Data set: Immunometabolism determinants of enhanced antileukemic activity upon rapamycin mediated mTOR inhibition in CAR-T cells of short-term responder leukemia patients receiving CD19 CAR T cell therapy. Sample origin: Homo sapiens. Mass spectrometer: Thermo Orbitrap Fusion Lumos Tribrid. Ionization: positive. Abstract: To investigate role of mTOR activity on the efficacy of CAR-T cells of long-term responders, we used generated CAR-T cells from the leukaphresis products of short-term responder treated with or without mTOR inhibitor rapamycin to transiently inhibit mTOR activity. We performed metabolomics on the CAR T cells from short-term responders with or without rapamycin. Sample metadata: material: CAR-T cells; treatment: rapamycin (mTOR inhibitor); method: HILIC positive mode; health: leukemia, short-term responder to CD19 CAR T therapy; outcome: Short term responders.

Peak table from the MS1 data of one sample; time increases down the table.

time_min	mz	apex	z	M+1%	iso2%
10.75	687.0507	2.6e5	1	23	-
10.75	158.1540	1.5e5	-	-	-
10.75	493.0376	1.3e5	-	-	-
10.75	621.1051	1.2e5	-	-	-
10.75	454.9456	1.2e5	-	-	-
10.76	130.1590	3.8e5	1	16	-
10.76	471.0548	1.3e5	-	-	-
10.76	123.0804	1.2e5	-	-	-
10.77	241.0854	5.6e5	1	11	-
10.77	263.0674	3.7e5	-	-	-
10.77	285.0493	2.2e5	-	-	-
10.77	308.9639	1.9e5	-	-	-
10.77	286.9819	1.9e5	-	-	-
10.77	328.9227	1.8e5	-	-	-
10.77	288.9303	1.4e5	-	-	-
10.77	451.0647	1.2e5	-	-	-
10.78	146.9804	1.3e6	-	-	-
10.78	252.0005	2.4e5	-	-	-
10.78	439.9979	1.9e5	-	-	-
10.78	243.0091	1.6e5	-	-	-
10.79	81.0447	5.4e5	-	-	-
10.79	437.0234	1.8e5	-	-	-
10.80	140.0019	7.5e5	-	-	-
10.80	353.0107	3.9e5	-	-	-
10.80	170.1004	2.6e5	-	-	-
10.80	202.9694	1.6e5	-	-	-
10.80	246.9636	1.4e5	-	-	-
10.80	395.0128	1.2e5	-	-	-
10.81	351.0014	8.1e5	1	12	-
10.81	262.9816	5.6e5	1	8	15
10.81	128.9535	4.1e5	-	-	-
10.81	344.9845	3.4e5	-	-	-
10.81	433.0043	3.1e5	1	16	-
10.81	228.9974	2.6e5	-	-	-
10.81	226.9880	1.8e5	-	-	-
10.81	284.9725	1.6e5	-	-	-
10.81	280.9543	1.2e5	-	-	-
10.81	426.9876	1.2e5	-	-	-
10.82	180.9785	3.9e5	-	-	-
10.82	162.0087	2.8e5	-	-	-
